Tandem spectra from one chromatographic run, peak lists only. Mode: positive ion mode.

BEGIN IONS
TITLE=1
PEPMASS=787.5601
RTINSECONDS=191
309.2095 19
383.2479 10
401.2547 6
443.2671 83
635.4898 6
653.4987 7
695.5086 3
727.5388 33
787.5555 100
END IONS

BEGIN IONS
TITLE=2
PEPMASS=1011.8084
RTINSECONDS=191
309.2091 5
635.4923 3
667.5162 88
727.5380 11
1011.8085 100
END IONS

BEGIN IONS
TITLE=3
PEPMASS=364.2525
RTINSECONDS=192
323.2249 100
329.2951 11
341.2373 10
347.3052 11
364.2545 6
END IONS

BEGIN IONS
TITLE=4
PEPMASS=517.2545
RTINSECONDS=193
148.8867 3
232.9826 41
250.9886 5
323.2203 10
457.1718 8
517.2537 100
END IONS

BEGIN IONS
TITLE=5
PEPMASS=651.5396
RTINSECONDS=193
307.2482 4
399.2988 16
457.3422 8
591.4412 11
651.5419 100
END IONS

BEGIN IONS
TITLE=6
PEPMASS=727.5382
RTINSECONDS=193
309.2115 14
323.2232 8
327.2186 6
383.2543 8
441.9854 8
443.2679 10
544.4139 3
607.5039 5
667.5126 100
727.5318 5
END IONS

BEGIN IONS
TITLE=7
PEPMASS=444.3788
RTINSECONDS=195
59.0640 67
310.2145 12
323.2259 9
324.2285 18
342.2365 5
384.2509 10
444.3807 100
END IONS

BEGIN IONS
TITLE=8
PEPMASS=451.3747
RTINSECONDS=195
59.0646 12
151.0742 1
195.0376 7
195.0513 4
309.2792 3
415.3521 3
433.3595 10
451.3767 100
END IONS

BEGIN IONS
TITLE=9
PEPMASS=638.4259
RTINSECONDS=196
59.0649 53
582.2457 100
582.2967 100
582.3307 100
END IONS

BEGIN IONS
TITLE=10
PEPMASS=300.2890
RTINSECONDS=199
247.2455 26
259.0623 26
265.1784 15
265.2491 7
283.2667 100
300.2916 24
END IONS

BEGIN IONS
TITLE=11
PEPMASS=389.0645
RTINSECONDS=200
116.9686 32
134.9782 5
195.0360 100
371.0538 22
389.0641 7
END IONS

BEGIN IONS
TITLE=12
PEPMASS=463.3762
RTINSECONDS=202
137.0747 3
151.0730 3
177.0923 26
203.1024 5
399.3624 18
403.3586 13
417.3799 3
427.3588 43
445.3601 75
445.3956 5
463.3747 100
END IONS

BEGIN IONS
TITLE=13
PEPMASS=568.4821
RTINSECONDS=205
89.0618 2
133.0876 2
177.1151 2
215.1788 2
221.1343 1
265.2164 2
279.2332 3
313.3096 2
327.2055 3
327.2261 2
487.4482 1
497.4381 12
508.2435 5
515.4314 3
515.4551 3
533.4507 28
550.4669 5
551.4557 32
551.4771 25
566.6888 3
568.4763 100
END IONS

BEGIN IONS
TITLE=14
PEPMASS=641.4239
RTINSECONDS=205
195.0368 7
219.1756 100
458.4048 9
581.0984 5
582.3931 24
624.3893 27
641.4270 59
END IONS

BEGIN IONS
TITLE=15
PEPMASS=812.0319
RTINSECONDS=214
441.9887 16
515.8923 4
531.8886 5
618.0032 100
618.1656 5
812.0299 35
END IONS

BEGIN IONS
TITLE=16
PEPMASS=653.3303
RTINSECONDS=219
99.0287 3
273.0335 8
329.0945 4
329.1071 7
352.9978 4
369.1816 22
369.2066 4
409.0662 16
459.2619 4
541.1558 51
597.2206 100
END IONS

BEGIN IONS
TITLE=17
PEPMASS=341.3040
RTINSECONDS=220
83.0874 3
151.0992 8
165.0753 18
214.9514 10
281.2427 48
341.3000 100
END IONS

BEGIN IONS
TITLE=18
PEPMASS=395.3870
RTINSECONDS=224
71.0872 2
83.0880 9
85.0409 3
111.1320 1
116.9679 8
123.1166 2
135.1165 3
140.9850 11
140.9906 2
149.1496 7
150.0268 5
165.1577 5
195.0357 17
201.0446 39
219.0584 2
232.9812 13
233.9869 4
335.0486 5
377.3729 8
377.3907 11
395.3839 100
END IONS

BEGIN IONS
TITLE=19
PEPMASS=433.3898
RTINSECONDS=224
57.0740 5
116.9682 55
195.0366 100
196.0377 5
196.0492 16
197.0420 13
237.0783 7
238.9891 18
239.0840 18
347.3098 9
356.2826 34
379.2633 14
415.3485 18
END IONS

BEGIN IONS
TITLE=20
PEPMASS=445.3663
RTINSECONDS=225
147.0184 10
147.1185 7
165.0290 3
167.0706 17
195.0383 22
205.1218 4
243.1724 8
305.0417 9
417.1566 38
427.3618 22
445.3637 100
END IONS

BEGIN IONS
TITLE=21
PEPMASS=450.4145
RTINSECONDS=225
89.0584 7
151.0970 22
173.0922 15
341.0683 6
347.3158 100
347.3380 6
433.3863 63
END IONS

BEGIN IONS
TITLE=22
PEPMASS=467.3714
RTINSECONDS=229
97.1006 4
116.9912 16
155.0750 23
195.0329 8
273.0194 12
335.3367 7
379.3541 100
379.3654 42
407.3613 58
421.3594 79
421.3758 16
449.3535 49
449.3647 50
450.2765 15
467.3748 52
END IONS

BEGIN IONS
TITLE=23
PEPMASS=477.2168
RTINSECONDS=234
117.0271 4
165.0313 9
183.0452 15
229.0024 26
379.1139 5
417.0403 8
435.1654 100
435.1892 23
477.2155 64
END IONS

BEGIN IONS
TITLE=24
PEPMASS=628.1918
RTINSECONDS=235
207.0323 6
223.0630 20
266.9976 21
281.0511 19
297.0714 5
297.0860 5
341.0254 15
355.0694 100
371.1002 44
371.1193 8
429.0969 13
445.1183 27
593.1493 4
628.1919 31
END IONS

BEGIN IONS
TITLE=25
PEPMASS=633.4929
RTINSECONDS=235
116.9713 4
134.9788 8
184.0734 36
195.0359 100
633.4919 89
END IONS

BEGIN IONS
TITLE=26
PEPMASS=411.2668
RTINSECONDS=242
175.0134 10
217.0181 100
231.0772 5
355.1986 8
411.2634 12
END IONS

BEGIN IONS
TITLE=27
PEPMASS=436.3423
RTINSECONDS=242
57.0734 9
149.0219 100
167.0336 28
195.0361 4
279.1531 31
279.1645 5
391.2853 80
436.3466 89
END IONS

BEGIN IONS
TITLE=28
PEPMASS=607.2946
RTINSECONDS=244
217.0196 70
413.2632 100
448.2695 16
535.1627 4
607.2952 14
END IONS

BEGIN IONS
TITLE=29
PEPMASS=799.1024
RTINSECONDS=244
217.0162 37
393.0333 8
411.0231 10
411.0456 100
587.0582 38
605.0679 39
605.0942 10
781.0649 33
END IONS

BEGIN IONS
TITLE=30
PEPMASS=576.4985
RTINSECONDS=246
109.1063 3
123.1161 7
137.1312 6
159.1107 4
173.1444 5
195.1437 4
201.1741 4
223.1685 5
279.2343 89
433.3481 12
447.3504 6
475.3799 6
541.4579 22
559.4665 86
576.4934 100
END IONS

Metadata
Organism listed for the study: Homo sapiens/Rattus norvegicus
Method: QTOF positive mode
Data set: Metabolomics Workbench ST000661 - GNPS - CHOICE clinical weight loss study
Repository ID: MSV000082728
